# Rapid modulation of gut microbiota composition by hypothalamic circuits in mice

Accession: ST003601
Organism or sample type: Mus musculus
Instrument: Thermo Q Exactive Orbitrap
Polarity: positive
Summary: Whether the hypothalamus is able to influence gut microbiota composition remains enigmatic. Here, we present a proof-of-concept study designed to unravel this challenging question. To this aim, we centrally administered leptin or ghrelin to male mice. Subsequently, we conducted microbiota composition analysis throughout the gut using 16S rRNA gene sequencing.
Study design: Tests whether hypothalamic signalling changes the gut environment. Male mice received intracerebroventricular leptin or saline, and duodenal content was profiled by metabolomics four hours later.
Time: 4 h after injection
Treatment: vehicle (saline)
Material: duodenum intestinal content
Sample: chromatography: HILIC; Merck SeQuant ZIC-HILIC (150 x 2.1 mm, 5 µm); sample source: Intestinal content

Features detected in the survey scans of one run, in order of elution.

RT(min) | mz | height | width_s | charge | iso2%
9.10 | 83.0577 | 6.4e5 | 20 | - | -
9.10 | 350.1738 | 3.9e5 | 13 | - | -
9.10 | 85.0606 | 4.1e4 | 33 | - | -
9.16 | 158.0678 | 1.6e6 | 10 | - | -
9.16 | 155.0686 | 1.5e6 | 13 | - | -
9.16 | 486.2917 | 1.2e6 | 13 | 1 | -
9.16 | 104.0528 | 8.4e5 | 10 | - | -
9.16 | 102.0549 | 4.4e5 | 20 | - | -
9.16 | 147.0764 | 3.9e5 | 13 | - | -
9.16 | 135.0275 | 3.2e5 | 10 | - | -
9.16 | 113.0538 | 3.2e5 | 19 | - | -
9.16 | 109.0633 | 2.9e5 | 10 | - | -
9.16 | 313.1210 | 2.0e5 | 13 | - | -
9.16 | 68.0496 | 6.3e4 | 49 | - | -
9.16 | 84.0443 | 5.0e4 | 29 | - | -
9.21 | 145.1335 | 7.2e5 | 10 | - | -
9.21 | 331.1968 | 2.4e5 | 10 | - | -
9.27 | 177.0433 | 9.2e5 | 13 | - | -
9.27 | 179.0403 | 8.7e5 | 16 | - | -
9.27 | 161.0920 | 6.3e5 | 10 | - | -
9.27 | 88.0635 | 3.5e5 | 13 | - | -
9.27 | 181.0375 | 3.1e5 | 13 | - | -
9.27 | 338.0497 | 2.8e5 | 13 | - | -
9.27 | 340.0468 | 2.4e5 | 13 | - | -
9.27 | 285.0464 | 1.7e5 | 13 | - | -
9.27 | 90.0605 | 9.7e4 | 13 | - | -
9.27 | 599.3393 | 6.7e4 | 13 | - | -
9.32 | 713.0664 | 1.0e6 | 10 | - | -
9.32 | 176.1643 | 9.3e5 | 10 | - | -
9.32 | 711.0690 | 8.9e5 | 10 | - | -
9.32 | 715.0633 | 8.5e5 | 10 | - | -
9.32 | 198.0970 | 8.3e5 | 13 | - | -
9.32 | 137.0457 | 8.2e5 | 65 | - | -
9.32 | 461.2600 | 7.6e5 | 13 | 1 | -
9.32 | 64.0159 | 6.8e5 | 36 | - | -
9.32 | 74.0600 | 6.0e5 | 16 | - | -
9.32 | 709.0718 | 4.7e5 | 10 | - | -
9.32 | 430.2654 | 4.5e5 | 13 | - | -
9.32 | 717.0607 | 4.0e5 | 13 | - | -
9.32 | 60.0446 | 3.7e5 | 29 | - | -
9.32 | 71.0371 | 2.8e5 | 13 | - | -
9.32 | 83.0405 | 2.6e5 | 81 | - | -
9.32 | 144.0655 | 2.5e5 | 13 | - | -
9.32 | 132.1070 | 1.7e5 | 39 | - | -
9.32 | 132.0978 | 1.4e5 | 13 | - | -
9.32 | 179.0635 | 7.8e4 | 16 | - | -
9.32 | 108.0574 | 4.8e4 | 26 | - | -
9.32 | 152.1070 | 4.2e4 | 23 | - | -
9.37 | 281.1492 | 6.6e5 | 13 | - | -
9.37 | 363.1690 | 5.7e5 | 13 | - | -
9.37 | 357.2126 | 5.2e5 | 29 | 1 | -
9.37 | 243.1336 | 3.6e5 | 13 | - | -
9.37 | 603.3348 | 3.6e5 | 13 | - | -
9.37 | 513.3027 | 2.4e5 | 20 | - | -
9.37 | 371.2283 | 1.9e5 | 26 | - | -
9.37 | 421.2107 | 1.6e5 | 20 | - | -
9.37 | 717.3349 | 1.4e5 | 16 | - | -
9.37 | 444.2810 | 7.8e4 | 20 | - | -
9.37 | 415.2542 | 4.4e4 | 13 | - | -
9.37 | 516.3007 | 4.0e4 | 23 | - | -
9.43 | 304.1862 | 1.8e6 | 13 | 1 | -
9.43 | 114.0913 | 1.7e6 | 32 | 1 | -
9.43 | 217.1545 | 1.6e6 | 13 | - | -
9.43 | 477.2815 | 1.2e6 | 13 | 1 | -
9.43 | 146.1174 | 8.8e5 | 29 | - | -
9.43 | 202.1184 | 4.4e5 | 23 | - | -
9.43 | 350.1737 | 3.4e5 | 16 | - | -
9.43 | 274.1758 | 3.2e5 | 13 | - | -
9.43 | 419.2499 | 2.4e5 | 13 | - | -
9.43 | 352.1863 | 2.3e5 | 16 | - | -
9.43 | 318.1478 | 2.0e5 | 20 | - | -
9.43 | 501.3029 | 1.6e5 | 16 | - | -
9.43 | 297.1441 | 1.5e5 | 20 | - | -
9.43 | 488.2706 | 1.3e5 | 26 | - | -
9.43 | 433.2287 | 1.3e5 | 13 | - | -
9.43 | 424.2069 | 7.7e4 | 19 | - | -
9.43 | 442.2653 | 6.9e4 | 36 | - | -
9.43 | 125.0709 | 4.0e4 | 23 | - | -
9.48 | 389.2389 | 6.7e5 | 16 | 1 | -
9.48 | 334.1856 | 5.3e5 | 16 | 1 | -
9.48 | 164.1281 | 4.1e5 | 13 | - | -
9.48 | 143.1179 | 3.0e5 | 23 | - | -
9.48 | 111.0553 | 1.4e5 | 39 | - | -
9.48 | 186.1124 | 1.3e5 | 16 | - | -
9.48 | 128.0817 | 1.2e5 | 29 | - | -
9.48 | 479.2496 | 9.1e4 | 10 | - | -
9.48 | 151.0965 | 8.3e4 | 36 | - | -
9.48 | 453.2334 | 7.9e4 | 16 | - | -
9.48 | 123.0854 | 5.5e4 | 20 | - | -
9.48 | 407.1951 | 5.2e4 | 16 | - | -
9.54 | 147.0763 | 1.5e6 | 13 | - | -
9.54 | 76.0755 | 8.3e5 | 16 | - | -
9.54 | 215.1388 | 8.1e5 | 20 | 1 | -
9.54 | 333.1948 | 7.7e5 | 13 | - | -
9.54 | 401.2390 | 6.5e5 | 23 | - | -
9.54 | 417.2338 | 6.1e5 | 13 | 1 | -
9.54 | 397.2440 | 4.8e5 | 16 | 1 | -
9.54 | 373.2439 | 2.5e5 | 10 | - | -
9.54 | 423.2595 | 1.9e5 | 20 | 1 | -
9.54 | 346.1968 | 1.7e5 | 13 | - | -
9.54 | 130.1087 | 1.5e5 | 39 | - | -
9.54 | 391.1982 | 1.4e5 | 13 | - | -
9.54 | 190.1072 | 1.3e5 | 13 | - | -
9.54 | 106.0523 | 1.2e5 | 49 | - | -
9.54 | 174.1124 | 1.1e5 | 26 | - | -
9.54 | 446.2060 | 1.1e5 | 13 | - | -
9.54 | 129.0658 | 8.5e4 | 68 | - | -
9.54 | 75.0998 | 5.9e4 | 33 | - | -
9.59 | 533.2714 | 8.4e5 | 26 | - | -
9.59 | 295.1284 | 6.9e5 | 13 | - | -
9.59 | 403.2181 | 6.8e5 | 10 | - | -
9.59 | 123.1027 | 6.8e5 | 10 | - | -
9.59 | 589.3415 | 6.7e5 | 13 | - | -
9.59 | 758.5690 | 6.4e5 | 23 | 1 | 22
9.59 | 543.3132 | 6.3e5 | 13 | - | -
9.59 | 67.0418 | 6.1e5 | 55 | - | -
9.59 | 124.0949 | 5.8e5 | 10 | - | -
9.59 | 462.2344 | 5.1e5 | 13 | - | -
9.59 | 286.1756 | 3.9e5 | 46 | 1 | -
9.59 | 520.5082 | 3.5e5 | 138 | - | -
9.59 | 88.0392 | 3.0e5 | 77 | - | -
9.59 | 782.5688 | 2.4e5 | 23 | 1 | -
9.59 | 330.2018 | 2.4e5 | 20 | - | -
9.59 | 96.0808 | 2.1e5 | 13 | - | -
9.59 | 338.1704 | 1.9e5 | 13 | - | -
9.59 | 378.1657 | 1.7e5 | 23 | - | -
9.59 | 423.2228 | 1.5e5 | 10 | - | -
9.59 | 130.0498 | 1.2e5 | 42 | - | -
9.59 | 131.1624 | 1.1e5 | 26 | - | -
9.59 | 130.0610 | 1.1e5 | 33 | - | -
9.59 | 128.0704 | 9.9e4 | 26 | - | -
9.59 | 557.3281 | 9.3e4 | 20 | - | -
9.59 | 476.3059 | 8.6e4 | 26 | - | -
9.59 | 143.0814 | 7.5e4 | 29 | - | -
9.59 | 175.1095 | 6.3e4 | 32 | - | -
9.59 | 448.2209 | 4.9e4 | 16 | - | -
9.64 | 387.2232 | 1.7e6 | 13 | 1 | -
9.64 | 159.1127 | 1.3e6 | 13 | - | -
9.64 | 318.1654 | 1.1e6 | 13 | 1 | -
9.64 | 446.2603 | 9.5e5 | 16 | 1 | -
9.64 | 247.1284 | 7.7e5 | 16 | 1 | -
9.64 | 587.3394 | 7.1e5 | 10 | - | -
9.64 | 644.3608 | 7.0e5 | 13 | 1 | -
9.64 | 182.9850 | 6.4e5 | 65 | - | -
9.64 | 136.0426 | 3.8e5 | 13 | - | -
9.64 | 703.3199 | 2.9e5 | 16 | 1 | -
9.64 | 416.2496 | 2.5e5 | 29 | - | -
9.64 | 322.1425 | 2.5e5 | 20 | - | -
9.64 | 494.2605 | 2.2e5 | 16 | - | -
9.64 | 125.1064 | 1.9e5 | 20 | - | -
9.64 | 382.1966 | 1.8e5 | 20 | - | -
9.64 | 474.2551 | 1.5e5 | 19 | - | -
9.64 | 294.1807 | 1.3e5 | 13 | - | -
9.64 | 376.1861 | 9.7e4 | 20 | - | -
9.64 | 96.0443 | 7.0e4 | 39 | - | -
9.64 | 100.0392 | 6.6e4 | 36 | - | -
9.64 | 174.1276 | 6.4e4 | 55 | - | -
9.64 | 308.1965 | 5.5e4 | 20 | - | -
9.70 | 520.2760 | 1.5e6 | 20 | - | -
9.70 | 336.1581 | 7.9e5 | 10 | - | -
9.70 | 545.3111 | 6.9e5 | 10 | - | -
9.70 | 613.2816 | 6.2e5 | 16 | 1 | -
9.70 | 396.1760 | 5.2e5 | 10 | - | -
9.70 | 77.0790 | 4.1e5 | 13 | - | -
9.70 | 276.1338 | 3.0e5 | 10 | - | -
9.70 | 83.0811 | 2.3e5 | 42 | - | -
9.70 | 464.2173 | 2.1e5 | 20 | - | -
9.70 | 633.3449 | 1.7e5 | 20 | - | -
9.70 | 415.2658 | 9.9e4 | 13 | - | -
9.75 | 184.0637 | 9.7e5 | 13 | - | -
9.75 | 472.2762 | 9.2e5 | 13 | - | -
9.75 | 361.2075 | 4.7e5 | 13 | - | -
9.75 | 490.2866 | 3.9e5 | 19 | 1 | -
9.75 | 272.1600 | 3.1e5 | 16 | - | -
9.81 | 123.0551 | 1.7e6 | 42 | - | -
9.81 | 261.1441 | 1.6e6 | 10 | - | -
9.81 | 294.1443 | 1.2e6 | 13 | - | -
9.81 | 116.0818 | 9.8e5 | 13 | - | -
9.81 | 377.1812 | 8.8e5 | 10 | - | -
9.81 | 142.1225 | 8.3e5 | 16 | - | -
9.81 | 458.2602 | 7.5e5 | 20 | 1 | -
9.81 | 279.1335 | 5.4e5 | 16 | - | -
9.81 | 102.0913 | 4.6e5 | 16 | - | -
9.81 | 148.0603 | 4.2e5 | 13 | - | -
9.81 | 334.1966 | 3.8e5 | 16 | - | -
9.81 | 531.3123 | 3.7e5 | 13 | 1 | -
9.81 | 292.1320 | 3.0e5 | 26 | - | -
9.81 | 348.1583 | 1.6e5 | 16 | - | -
9.81 | 187.1076 | 1.5e5 | 36 | - | -
9.81 | 139.0501 | 1.4e5 | 33 | - | -
9.81 | 547.3068 | 1.0e5 | 23 | - | -
9.81 | 371.2644 | 1.0e5 | 33 | - | -
9.81 | 168.1229 | 8.2e4 | 42 | - | -
9.86 | 290.1704 | 1.7e6 | 16 | 1 | -
9.86 | 203.1388 | 1.6e6 | 13 | - | -
9.86 | 587.3028 | 1.5e6 | 13 | 1 | -
9.86 | 144.9820 | 1.2e6 | 58 | - | -
9.86 | 430.2653 | 8.5e5 | 13 | - | -
9.86 | 64.0159 | 8.1e5 | 29 | - | -
9.86 | 332.1808 | 7.1e5 | 16 | 1 | -
9.86 | 191.1038 | 7.0e5 | 13 | - | -
9.86 | 343.1970 | 6.9e5 | 29 | 1 | -
9.86 | 331.1970 | 6.7e5 | 20 | - | -
9.86 | 447.2442 | 4.8e5 | 13 | - | -
9.86 | 306.1441 | 3.9e5 | 13 | - | -
9.86 | 82.0417 | 2.0e5 | 425 | - | -
9.86 | 116.1069 | 2.0e5 | 36 | - | -
9.86 | 607.3075 | 1.8e5 | 10 | - | -
9.86 | 504.2657 | 1.6e5 | 13 | - | -
9.86 | 454.2656 | 1.5e5 | 13 | - | -
9.86 | 194.1173 | 1.2e5 | 42 | - | -
9.86 | 106.0525 | 1.1e5 | 13 | - | -
9.86 | 487.2868 | 1.0e5 | 16 | - | -
9.86 | 184.9853 | 9.7e4 | 55 | - | -
9.86 | 106.0685 | 8.8e4 | 29 | - | -
9.86 | 142.1105 | 7.4e4 | 39 | - | -
9.86 | 83.0687 | 6.8e4 | 52 | - | -
9.86 | 225.0980 | 6.4e4 | 42 | - | -
9.86 | 100.1120 | 5.2e4 | 42 | - | -
9.92 | 317.1813 | 1.7e6 | 13 | - | -
9.92 | 61.0399 | 1.1e6 | 32 | - | -
9.92 | 531.2767 | 9.8e5 | 16 | - | -
9.92 | 118.0642 | 8.6e5 | 26 | - | -
9.92 | 79.0291 | 7.5e5 | 341 | - | -
9.92 | 121.0646 | 7.3e5 | 10 | - | -
9.92 | 414.2340 | 5.6e5 | 16 | - | -
9.92 | 403.2179 | 5.5e5 | 16 | - | -
9.92 | 419.2499 | 3.5e5 | 13 | - | -
9.92 | 60.0446 | 3.3e5 | 35 | - | -
9.92 | 351.1654 | 2.1e5 | 32 | - | -
9.92 | 521.5112 | 1.5e5 | 116 | - | -
9.97 | 388.2180 | 6.3e5 | 16 | - | -
10.02 | 86.0963 | 1.0e6 | 39 | - | -
10.02 | 446.2603 | 6.6e5 | 16 | - | -
10.02 | 519.2555 | 6.2e5 | 9 | - | -
10.02 | 156.0420 | 5.7e5 | 13 | - | -
10.02 | 83.0576 | 5.5e5 | 16 | - | -
10.02 | 150.1124 | 2.6e5 | 16 | - | -
10.02 | 80.0495 | 2.2e5 | 145 | - | -
10.02 | 82.0525 | 1.3e5 | 83 | - | -
10.08 | 231.1450 | 9.0e5 | 13 | - | -
10.08 | 253.1176 | 7.8e5 | 16 | - | -
10.08 | 146.9803 | 5.4e5 | 61 | - | -
10.08 | 176.1393 | 4.7e5 | 13 | - | -
10.08 | 517.2966 | 1.6e5 | 25 | - | -
10.13 | 70.0651 | 1.6e6 | 19 | - | -
10.13 | 145.1083 | 1.3e6 | 19 | - | -
10.13 | 481.3125 | 1.1e6 | 10 | - | -
10.13 | 114.0915 | 7.2e5 | 32 | - | -
10.13 | 117.1025 | 4.2e5 | 22 | - | -
10.13 | 502.2861 | 1.6e5 | 25 | - | -
10.13 | 197.0007 | 1.2e5 | 52 | - | -
10.13 | 282.2787 | 1.2e5 | 68 | - | -
10.13 | 362.1911 | 1.2e5 | 16 | - | -
10.18 | 245.1604 | 1.3e6 | 13 | - | -
10.18 | 177.1344 | 9.2e5 | 13 | - | -
10.18 | 124.0885 | 7.3e5 | 10 | - | -
10.18 | 108.0682 | 6.4e5 | 290 | - | -
10.18 | 152.0704 | 5.7e5 | 25 | - | -
10.18 | 302.1705 | 2.6e5 | 16 | - | -
10.18 | 402.2338 | 2.2e5 | 48 | - | -
10.18 | 473.2713 | 2.2e5 | 13 | - | -
10.18 | 280.1287 | 1.7e5 | 22 | - | -
10.18 | 437.2027 | 1.7e5 | 16 | - | -
10.23 | 116.0663 | 1.1e6 | 16 | - | -
10.23 | 161.0919 | 7.6e5 | 13 | - | -
10.23 | 246.1443 | 6.6e5 | 13 | - | -
10.23 | 88.0756 | 5.1e5 | 19 | - | -
10.23 | 347.1919 | 3.7e5 | 13 | - | -
10.23 | 444.2443 | 3.0e5 | 19 | - | -
10.23 | 171.1490 | 2.9e5 | 65 | - | -
10.23 | 417.2334 | 2.3e5 | 13 | - | -
10.23 | 148.0426 | 1.8e5 | 32 | - | -
10.23 | 454.2652 | 1.2e5 | 13 | - | -
10.23 | 212.0950 | 1.0e5 | 32 | - | -
10.23 | 106.0525 | 1.0e5 | 58 | - | -
10.29 | 76.0757 | 1.5e6 | 13 | - | -
10.29 | 334.1390 | 1.3e6 | 13 | - | -
10.29 | 64.0159 | 1.2e6 | 13 | - | -
10.29 | 137.0457 | 1.1e6 | 84 | - | -
10.29 | 106.0862 | 9.8e5 | 16 | - | -
10.29 | 141.0657 | 8.4e5 | 29 | - | -
10.29 | 320.1810 | 3.6e5 | 26 | - | -
10.29 | 257.1604 | 1.3e5 | 13 | - | -
10.34 | 128.0705 | 1.4e6 | 13 | - | -
10.34 | 262.1280 | 1.2e6 | 16 | - | -
10.34 | 468.3174 | 1.1e6 | 10 | - | -
10.34 | 79.9897 | 8.9e5 | 16 | - | -
10.34 | 515.2817 | 7.6e5 | 19 | - | -
10.34 | 247.1284 | 6.0e5 | 19 | - | -
10.34 | 96.0637 | 5.4e5 | 193 | - | -
10.34 | 196.0966 | 4.1e5 | 16 | - | -
10.34 | 81.0472 | 1.6e5 | 45 | - | -
10.34 | 274.0220 | 1.4e5 | 22 | - | -
10.34 | 96.0443 | 1.1e5 | 38 | - | -
10.34 | 555.3124 | 9.8e4 | 13 | - | -
10.34 | 68.0496 | 9.2e4 | 29 | - | -
10.39 | 116.1069 | 1.5e6 | 13 | - | -
10.39 | 130.1590 | 1.2e6 | 119 | 1 | -
10.39 | 122.0963 | 1.2e6 | 13 | - | -
10.39 | 83.0577 | 6.3e5 | 48 | - | -
10.39 | 373.2074 | 6.1e5 | 16 | - | -
10.39 | 446.2237 | 4.7e5 | 19 | - | -
10.39 | 130.1226 | 3.8e5 | 19 | - | -
10.39 | 389.2025 | 2.3e5 | 22 | - | -
10.39 | 195.1225 | 1.6e5 | 64 | - | -
10.39 | 124.0587 | 1.5e5 | 22 | - | -
10.39 | 128.1070 | 1.5e5 | 29 | - | -
10.39 | 200.1643 | 1.3e5 | 48 | - | -
10.45 | 122.0270 | 1.5e6 | 13 | - | -
10.50 | 138.0548 | 1.6e6 | 13 | - | -
10.50 | 79.9897 | 1.5e6 | 13 | - | -
10.50 | 103.0389 | 1.4e6 | 19 | 1 | -
10.50 | 267.1334 | 1.3e6 | 10 | - | -
10.50 | 616.3295 | 1.1e6 | 19 | 1 | -
10.50 | 357.2488 | 7.2e5 | 16 | - | -
10.50 | 184.0940 | 4.9e5 | 19 | - | -
10.50 | 102.0913 | 3.6e5 | 64 | - | -
10.50 | 60.0804 | 3.0e5 | 19 | - | -
10.50 | 83.0399 | 2.8e5 | 16 | - | -
10.50 | 375.1869 | 2.6e5 | 16 | - | -
10.50 | 60.0810 | 2.5e5 | 22 | - | -
10.50 | 85.0279 | 1.9e5 | 19 | - | -
10.50 | 446.2606 | 1.8e5 | 16 | - | -
10.50 | 92.0023 | 1.0e5 | 29 | - | -
10.50 | 73.0881 | 8.3e4 | 16 | - | -
10.55 | 105.0423 | 1.4e6 | 19 | - | -
10.55 | 84.0807 | 8.6e5 | 16 | - | -
10.55 | 84.0574 | 7.2e5 | 167 | - | -
10.55 | 162.0973 | 5.6e5 | 16 | - | -
10.55 | 162.1255 | 4.6e5 | 25 | - | -
10.55 | 317.1813 | 3.4e5 | 13 | - | -
10.55 | 144.0652 | 3.3e5 | 22 | - | -
10.55 | 162.0908 | 2.4e5 | 22 | - | -
10.55 | 162.1342 | 2.3e5 | 32 | - | -
10.55 | 100.1117 | 2.1e5 | 22 | - | -
10.55 | 186.1487 | 1.7e5 | 29 | - | -
10.55 | 441.1907 | 1.5e5 | 13 | - | -
10.55 | 81.0254 | 9.5e4 | 25 | - | -
10.61 | 260.1601 | 1.6e6 | 19 | - | -
10.61 | 276.1550 | 1.5e6 | 13 | - | -
10.61 | 303.1659 | 1.4e6 | 13 | - | -
10.61 | 162.1691 | 1.3e6 | 19 | - | -
10.61 | 607.3082 | 1.3e6 | 13 | 1 | -
10.61 | 232.1289 | 1.0e6 | 10 | - | -
10.61 | 162.1295 | 5.2e5 | 19 | - | -
10.61 | 117.1022 | 3.7e5 | 22 | - | -
10.61 | 153.0658 | 1.2e5 | 51 | - | -
10.61 | 80.0368 | 8.4e4 | 51 | - | -
10.66 | 162.0583 | 1.3e6 | 16 | - | -
10.66 | 156.0421 | 6.2e5 | 19 | - | -
10.66 | 462.2553 | 3.0e5 | 10 | - | -
10.66 | 233.1131 | 2.4e5 | 10 | - | -
10.66 | 176.1280 | 1.6e5 | 13 | - | -
10.66 | 105.1103 | 7.2e4 | 19 | - | -
10.71 | 202.0662 | 1.2e6 | 10 | - | -
10.71 | 79.9927 | 1.1e6 | 13 | - | -
10.71 | 205.1182 | 7.9e5 | 10 | - | -
10.71 | 284.0292 | 4.5e5 | 10 | - | -
10.71 | 140.9947 | 1.9e5 | 10 | - | -
10.71 | 106.9505 | 1.4e5 | 16 | - | -
10.77 | 187.1076 | 1.2e6 | 13 | - | -
10.77 | 458.7695 | 1.1e6 | 13 | - | -
10.77 | 376.8061 | 9.0e5 | 13 | - | -
10.77 | 175.1075 | 8.8e5 | 13 | - | -
10.77 | 542.7308 | 7.4e5 | 13 | - | -
10.77 | 80.9867 | 7.2e5 | 16 | - | -
10.77 | 112.8957 | 7.0e5 | 13 | - | -
10.77 | 460.7677 | 6.3e5 | 13 | - | -
10.77 | 152.0221 | 4.8e5 | 23 | - | -
10.77 | 190.9119 | 2.5e5 | 13 | - | -
10.77 | 114.8927 | 2.2e5 | 13 | - | -
10.77 | 121.0162 | 2.0e5 | 16 | - | -
10.77 | 139.9146 | 1.7e5 | 13 | - | -
10.77 | 274.8728 | 1.7e5 | 13 | - | -
10.77 | 126.0546 | 1.7e5 | 16 | - | -
10.77 | 63.0573 | 1.7e5 | 10 | - | -
10.77 | 234.1488 | 6.7e4 | 29 | - | -
10.82 | 132.1076 | 4.3e5 | 23 | - | -
10.82 | 474.2553 | 9.5e4 | 16 | - | -
10.87 | 79.9703 | 3.3e5 | 19 | - | -
10.93 | 76.0393 | 4.6e5 | 61 | - | -
10.93 | 141.0656 | 4.2e5 | 10 | - | -
10.93 | 103.0865 | 2.7e5 | 19 | - | -
10.93 | 348.1759 | 2.4e5 | 19 | - | -
10.93 | 356.3516 | 9.9e4 | 35 | - | -
10.98 | 127.0189 | 1.3e6 | 13 | - | -
10.98 | 138.0912 | 1.3e6 | 26 | 1 | -
10.98 | 144.9821 | 9.5e5 | 64 | - | -
10.98 | 310.1757 | 7.9e5 | 13 | - | -
10.98 | 121.0647 | 6.8e5 | 19 | 1 | -
10.98 | 138.1156 | 5.7e5 | 35 | - | -
10.98 | 150.0760 | 4.5e5 | 19 | - | -
10.98 | 128.0704 | 4.0e5 | 26 | - | -
10.98 | 123.0967 | 3.3e5 | 67 | - | -
10.98 | 92.1102 | 3.0e5 | 42 | - | -
10.98 | 284.1600 | 3.0e5 | 13 | - | -
10.98 | 120.0556 | 2.8e5 | 301 | - | -
10.98 | 157.0971 | 2.6e5 | 13 | - | -
10.98 | 83.0645 | 2.3e5 | 10 | - | -
